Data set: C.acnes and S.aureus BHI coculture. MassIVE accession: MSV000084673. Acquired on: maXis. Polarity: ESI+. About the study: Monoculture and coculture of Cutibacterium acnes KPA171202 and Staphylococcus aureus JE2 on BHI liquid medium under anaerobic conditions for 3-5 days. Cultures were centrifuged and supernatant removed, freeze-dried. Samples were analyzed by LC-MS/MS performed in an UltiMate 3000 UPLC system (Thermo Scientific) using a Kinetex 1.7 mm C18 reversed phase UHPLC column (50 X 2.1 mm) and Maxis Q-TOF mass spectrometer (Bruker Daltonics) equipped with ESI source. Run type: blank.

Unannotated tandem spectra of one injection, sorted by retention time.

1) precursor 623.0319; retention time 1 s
287.948 4
289.943 7
290.928 4
291.939 4
331.954 13
351.960 10
353.956 5
373.964 4
393.970 22
395.965 4
413.977 15
415.973 14
455.988 19
457.983 6
475.993 23
477.990 37
478.986 4
540.006 100
541.008 12
558.017 33
559.019 4
623.032 98

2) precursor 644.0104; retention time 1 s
123.998 5
128.009 6
204.967 7
511.066 5
526.094 5
582.013 9
602.025 29
622.018 6
644.016 100

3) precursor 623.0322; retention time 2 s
269.937 4
289.943 7
290.927 5
329.958 5
331.954 12
351.959 9
353.957 4
373.965 4
393.970 22
395.966 4
413.977 15
415.972 12
455.987 20
457.983 7
475.993 23
477.989 38
478.987 4
540.006 99
541.008 13
558.016 34
559.021 4
623.032 100

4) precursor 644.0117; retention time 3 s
266.975 6
272.978 6
307.931 6
582.015 7
602.033 18
603.008 6
644.006 100

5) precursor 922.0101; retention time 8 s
644.001 6
678.971 4
785.410 5
827.326 4
922.007 100

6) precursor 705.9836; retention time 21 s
412.907 6
540.011 9
582.006 11
602.020 35
607.194 9
608.200 9
622.033 100
623.020 10
644.011 49
645.019 10
705.979 47

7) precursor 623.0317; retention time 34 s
269.937 4
287.947 4
289.943 8
291.938 4
331.953 11
351.960 9
353.955 5
373.964 4
393.971 21
395.967 4
413.977 15
415.972 14
455.988 19
457.984 6
475.994 23
477.990 38
478.989 5
540.006 100
541.009 13
558.018 31
559.023 5
623.033 98

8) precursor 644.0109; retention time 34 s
152.957 5
326.043 5
540.011 5
602.011 25
644.012 100

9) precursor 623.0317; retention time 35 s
269.937 4
289.943 6
290.928 4
291.938 4
329.959 4
331.953 11
351.959 8
353.957 5
373.967 4
393.970 22
413.977 14
415.972 13
455.987 20
457.983 6
475.993 22
477.988 38
478.988 5
540.006 97
541.008 11
558.016 35
559.020 4
623.031 100

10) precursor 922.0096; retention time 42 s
289.028 6
319.019 6
622.025 10
642.864 5
644.006 8
922.012 100

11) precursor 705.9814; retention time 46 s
327.001 6
427.019 5
472.779 5
518.013 5
540.026 7
602.031 12
607.192 15
622.027 100
644.012 21
645.022 5
686.008 7
705.975 18

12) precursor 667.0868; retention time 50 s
187.111 4
356.876 4
373.962 7
418.036 4
492.811 4
540.007 11
558.015 4
622.032 100
623.038 17
624.033 4

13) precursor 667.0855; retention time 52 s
136.061 6
288.092 5
305.997 5
378.070 5
398.158 5
415.981 11
477.967 6
540.014 14
540.050 7
622.029 100
623.026 10
624.015 6

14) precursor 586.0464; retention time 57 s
182.117 6
226.976 6
254.000 6
308.946 6
372.942 6
393.981 7
396.380 6
438.181 6
455.994 12
475.987 8
558.018 100
586.041 16

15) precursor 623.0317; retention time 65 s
269.936 4
287.947 4
289.943 6
290.928 4
331.954 10
351.959 7
353.954 4
373.964 4
393.970 20
395.966 4
413.976 15
415.973 12
455.988 19
457.982 6
475.994 22
477.989 37
478.988 4
540.006 96
541.009 12
558.016 32
559.019 4
623.031 100

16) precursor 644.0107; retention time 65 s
351.963 6
455.987 5
518.004 7
544.141 6
602.023 25
644.011 100

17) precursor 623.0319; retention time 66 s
269.938 4
287.948 4
289.943 7
291.941 4
331.954 11
351.960 9
353.957 4
373.964 4
393.970 21
395.966 4
413.977 15
415.973 13
455.986 20
457.983 7
475.994 22
477.989 39
478.988 4
540.006 98
541.008 10
558.017 32
559.022 4
623.032 100

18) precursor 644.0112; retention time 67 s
191.007 6
279.805 6
335.907 7
382.984 5
455.422 7
602.023 36
631.498 7
644.009 100

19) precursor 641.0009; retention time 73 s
154.057 13
338.988 13
371.990 13
602.023 100

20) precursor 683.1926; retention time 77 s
130.051 4
147.080 8
213.085 3
236.115 5
241.080 4
258.110 8
259.087 4
264.096 3
282.112 11
310.103 14
375.130 4
421.133 7
439.148 13
477.996 4
540.002 7
549.184 3
549.221 3
550.168 3
585.216 3
622.027 100
623.027 10
624.036 4

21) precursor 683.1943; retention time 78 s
130.048 4
147.076 13
210.961 3
241.078 6
258.106 7
259.086 4
282.113 6
310.101 4
311.112 3
312.114 3
408.087 3
415.999 4
439.144 4
455.987 3
477.997 4
504.172 3
539.995 4
567.201 4
585.215 3
622.031 100
623.031 12
624.038 4

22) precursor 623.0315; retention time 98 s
269.937 4
287.947 5
289.944 6
290.928 4
331.955 10
333.948 4
351.960 8
353.956 5
373.965 4
393.970 21
413.978 14
415.972 14
455.987 18
457.984 6
475.994 22
477.989 37
478.990 5
540.006 95
541.009 12
558.017 33
559.019 4
623.032 100

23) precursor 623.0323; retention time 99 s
269.937 4
287.948 4
289.943 7
290.927 4
331.954 12
351.960 9
353.955 4
393.971 24
413.977 15
415.972 14
455.987 19
457.983 6
475.994 22
477.989 39
478.988 4
540.006 100
541.008 11
558.016 35
559.018 4
623.031 97

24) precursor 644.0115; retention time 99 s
178.074 6
257.008 5
361.809 5
396.975 6
602.026 20
644.011 100

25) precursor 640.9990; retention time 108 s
284.069 24
302.090 21
417.447 28
478.833 22
550.457 22
602.016 100

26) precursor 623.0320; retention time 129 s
269.938 4
289.944 6
290.928 4
291.939 4
329.959 4
331.954 11
351.960 8
353.955 5
373.966 4
393.971 22
395.967 4
413.978 14
415.972 13
455.987 18
457.983 6
475.993 22
477.989 39
478.988 4
540.006 96
541.009 12
558.016 31
623.032 100

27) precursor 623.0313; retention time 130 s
269.938 5
287.948 4
289.944 6
291.939 5
329.959 4
331.955 13
351.962 9
353.955 4
373.965 4
393.972 23
395.968 4
413.978 14
415.973 14
455.988 19
457.984 7
475.994 23
477.990 40
478.990 5
540.007 97
541.010 13
558.017 33
623.032 100

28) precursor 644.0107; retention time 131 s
332.938 5
490.022 5
516.068 6
602.025 18
603.017 5
644.013 100

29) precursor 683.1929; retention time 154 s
130.046 4
147.071 9
258.108 11
282.105 6
310.104 18
311.105 6
415.970 4
419.119 3
439.152 5
440.135 4
477.986 3
492.135 3
540.006 6
541.008 6
622.028 100
623.032 23
624.013 4
624.052 4

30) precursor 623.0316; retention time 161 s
269.938 4
289.942 7
291.938 4
331.953 11
333.948 4
351.960 9
353.956 4
373.964 5
393.970 21
395.965 4
413.977 14
415.972 13
455.987 20
457.983 6
475.993 21
477.989 39
478.988 4
540.006 100
541.010 12
558.016 32
559.019 4
623.032 96

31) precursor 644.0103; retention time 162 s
291.988 5
360.016 5
444.684 5
519.006 7
602.019 12
644.012 100

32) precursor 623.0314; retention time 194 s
289.943 7
290.928 4
291.938 5
329.958 4
331.953 12
351.960 8
353.956 4
373.963 4
393.970 21
395.965 4
413.978 14
415.973 13
455.987 20
457.984 6
475.994 22
477.990 37
478.985 4
540.006 100
541.009 10
558.017 33
559.018 4
623.032 95

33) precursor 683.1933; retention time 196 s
241.083 5
258.115 6
259.084 4
282.111 4
310.101 3
421.130 11
439.149 5
455.990 5
459.925 4
477.972 5
538.010 3
540.012 8
549.184 5
622.029 100
623.032 16
644.010 4

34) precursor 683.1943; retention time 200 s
101.074 4
130.049 8
147.075 10
155.093 5
167.019 5
181.055 4
228.061 4
258.108 5
276.111 6
282.105 5
310.100 10
311.100 5
327.143 4
393.976 5
412.157 4
457.985 4
477.994 8
540.022 6
549.179 7
622.028 100
623.027 13
624.041 4

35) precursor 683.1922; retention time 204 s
130.049 7
147.075 5
149.014 3
167.020 3
223.069 5
230.051 3
240.093 3
241.080 5
258.105 7
279.007 4
282.104 6
291.882 4
310.102 14
393.976 3
421.134 4
439.146 15
477.996 4
540.001 9
549.192 5
585.215 6
622.025 100
623.028 20

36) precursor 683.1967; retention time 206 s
130.050 5
147.074 6
152.056 5
160.995 4
241.083 4
258.109 8
259.104 3
269.933 3
282.060 3
282.107 4
310.104 20
340.945 3
421.129 8
439.149 9
477.997 3
481.870 3
540.000 12
549.953 3
558.019 8
622.029 100
623.026 10
624.029 3

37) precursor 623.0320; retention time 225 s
269.937 4
289.944 7
291.940 4
329.960 4
331.954 11
333.949 4
351.961 9
353.957 4
393.971 24
395.967 5
413.978 16
415.973 15
455.988 20
457.986 7
475.995 23
477.990 38
478.985 5
540.007 100
541.012 12
558.018 33
559.022 4
623.033 100

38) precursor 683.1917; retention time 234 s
102.057 7
130.049 4
147.076 13
153.064 5
241.085 7
258.108 8
259.119 6
276.117 5
282.103 6
310.102 12
341.112 5
393.142 5
421.131 7
422.143 6
438.155 5
439.148 11
477.984 11
504.176 5
549.192 5
585.211 5
622.029 100
623.048 11

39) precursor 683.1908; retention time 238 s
102.056 9
130.048 13
147.067 6
152.055 6
153.062 12
181.060 7
195.076 5
241.080 6
258.111 11
276.119 8
282.113 6
310.101 26
352.118 5
393.152 7
396.990 5
421.131 14
422.129 6
438.151 6
439.146 12
558.028 7
622.029 100
623.028 19

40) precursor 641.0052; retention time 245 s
111.043 36
137.068 46
173.083 35
202.088 36
216.114 39
226.053 34
231.119 36
240.100 51
344.161 36
439.146 34
472.246 38
479.158 43
491.183 34
505.190 34
538.004 40
584.019 38
602.016 100

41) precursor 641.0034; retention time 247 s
120.063 18
129.099 30
305.000 16
369.090 16
380.105 14
472.233 29
602.024 100

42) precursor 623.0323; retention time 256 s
269.937 4
287.947 4
289.943 7
290.929 4
291.939 4
331.953 12
333.951 4
351.960 9
353.955 5
393.970 22
395.966 4
413.976 14
415.973 13
455.987 19
457.983 7
475.994 22
477.990 38
540.007 100
541.009 12
558.017 33
559.020 5
623.033 97

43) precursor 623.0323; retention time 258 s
289.943 5
290.928 4
331.953 11
333.950 4
351.960 8
353.956 5
393.971 20
395.966 4
413.977 13
415.972 14
455.988 18
457.985 7
475.993 22
477.990 35
478.990 5
540.007 94
541.009 11
558.016 31
623.033 100

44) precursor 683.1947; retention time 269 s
130.049 25
139.055 7
147.077 10
181.065 7
199.070 5
241.084 22
258.104 14
259.105 7
276.111 6
282.109 24
298.151 5
310.108 15
311.114 6
325.213 5
421.135 11
439.147 17
499.063 5
540.004 7
549.190 6
585.207 5
622.030 100
623.043 17

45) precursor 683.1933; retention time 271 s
120.083 5
130.049 5
147.077 18
152.057 9
198.073 5
241.085 6
242.086 4
258.107 18
264.097 7
276.124 5
282.107 21
310.099 18
311.104 5
393.139 5
421.134 12
439.150 11
440.072 5
540.002 9
550.193 5
558.010 6
622.028 100
623.032 9

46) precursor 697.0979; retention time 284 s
120.079 6
131.048 4
136.063 4
187.069 6
217.075 4
227.097 7
228.104 6
230.111 5
237.126 4
322.051 5
349.153 5
354.154 6
388.176 5
428.210 5
468.274 5
478.191 5
480.172 6
510.060 5
540.000 10
622.027 100
623.022 17
651.256 5

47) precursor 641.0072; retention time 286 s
120.079 43
176.034 20
184.093 22
203.066 21
217.116 23
227.066 29
229.146 22
306.182 24
310.024 21
315.176 20
436.179 28
528.153 21
542.173 23
602.013 100
608.254 21

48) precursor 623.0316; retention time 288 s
269.936 4
287.946 4
289.942 7
290.926 4
291.936 4
329.958 4
331.952 12
351.959 9
353.956 4
393.969 21
395.966 4
413.976 14
415.971 14
455.986 19
457.983 6
475.992 23
477.988 37
478.987 4
540.005 100
541.008 11
558.015 33
623.030 97

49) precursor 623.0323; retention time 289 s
287.946 4
289.943 6
290.928 4
331.954 11
333.950 4
351.960 8
353.955 5
373.964 5
393.970 24
395.967 4
413.977 13
415.972 14
455.988 18
457.982 7
475.993 23
477.989 39
478.988 5
540.005 100
541.009 12
558.017 35
623.031 97

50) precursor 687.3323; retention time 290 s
147.072 5
167.077 5
189.085 9
201.127 4
212.103 17
217.083 28
229.153 100
230.152 13
231.122 4
274.092 7
343.192 5
385.168 9
440.254 23
441.248 5
457.153 5
488.216 9
498.199 4
516.196 6
534.216 12
602.016 4
622.019 6
647.304 5

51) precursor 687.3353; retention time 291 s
147.076 4
183.153 8
212.103 19
213.106 4
217.083 18
218.085 8
229.154 100
230.113 4
230.158 20
288.116 8
326.169 5
385.173 5
394.247 4
423.228 4
440.249 25
500.216 5
514.220 4
534.216 13
535.219 7
574.267 5
601.272 6
622.031 10

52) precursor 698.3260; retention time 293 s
99.041 5
130.055 6
173.093 6
206.010 4
216.126 5
217.079 11
228.096 4
229.156 7
348.040 4
352.040 4
430.221 5
457.225 4
475.129 4
479.200 4
488.214 6
498.282 4
598.300 5
622.028 100
623.026 11
624.034 6
653.225 4
696.123 4

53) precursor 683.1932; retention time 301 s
122.066 4
123.073 4
142.939 5
147.077 10
181.063 8
221.099 5
223.109 4
237.115 5
240.096 9
241.080 6
244.133 5
254.113 4
259.107 6
276.119 6
282.110 14
310.102 17
439.153 8
440.155 6
549.193 6
567.205 10
622.025 100
623.034 6

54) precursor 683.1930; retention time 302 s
102.055 5
130.048 14
147.077 18
153.063 6
213.087 5
230.108 5
241.080 9
258.110 12
259.110 7
274.086 5
276.122 5
282.107 12
310.106 12
356.128 7
393.138 4
411.162 6
421.135 11
439.138 14
510.232 4
585.203 6
622.028 100
623.028 21

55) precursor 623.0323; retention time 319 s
269.937 5
289.943 8
291.939 4
329.958 4
331.954 12
333.948 4
351.961 9
353.956 5
373.963 4
393.972 22
413.976 16
415.973 14
455.988 21
457.985 6
475.994 23
477.990 40
478.988 5
540.007 100
541.010 13
558.017 33
559.021 5
623.032 95

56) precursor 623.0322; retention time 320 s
287.949 4
289.943 5
290.929 4
291.939 4
329.958 4
331.954 11
333.950 4
351.960 9
353.955 6
373.965 5
393.971 22
395.966 4
413.976 15
415.973 14
455.988 19
457.983 6
475.994 23
477.989 40
540.006 100
541.008 11
558.017 34
623.031 96

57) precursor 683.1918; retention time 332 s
102.050 5
116.073 7
120.062 7
130.051 8
147.074 5
199.077 6
223.069 7
229.152 7
230.112 5
241.081 7
258.108 8
259.030 5
282.111 9
310.102 23
335.065 5
421.140 6
439.144 20
508.942 5
523.172 5
622.024 100
623.037 14
624.039 6

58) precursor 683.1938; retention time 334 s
123.122 5
130.045 6
147.075 7
152.054 5
159.077 5
199.103 11
203.099 4
230.111 5
230.150 7
241.082 4
259.110 4
282.109 7
310.104 21
321.122 5
375.129 7
421.142 6
439.143 9
459.145 5
585.210 6
622.029 100
623.034 9
664.101 4

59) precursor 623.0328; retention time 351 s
269.939 4
287.948 5
289.943 6
329.960 4
331.954 11
351.960 9
353.955 4
373.967 4
393.972 21
395.966 4
413.977 16
415.972 13
455.987 18
457.983 7
475.994 25
477.990 38
478.986 4
540.007 99
541.008 11
558.017 36
559.021 4
623.031 100

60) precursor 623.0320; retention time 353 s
269.937 4
287.947 4
289.945 7
291.939 4
329.959 4
331.953 11
351.960 8
353.954 5
373.965 5
393.970 23
395.966 4
413.977 14
415.972 12
455.988 20
457.984 6
475.994 23
477.989 38
478.992 5
540.006 98
541.009 12
558.017 31
623.031 100
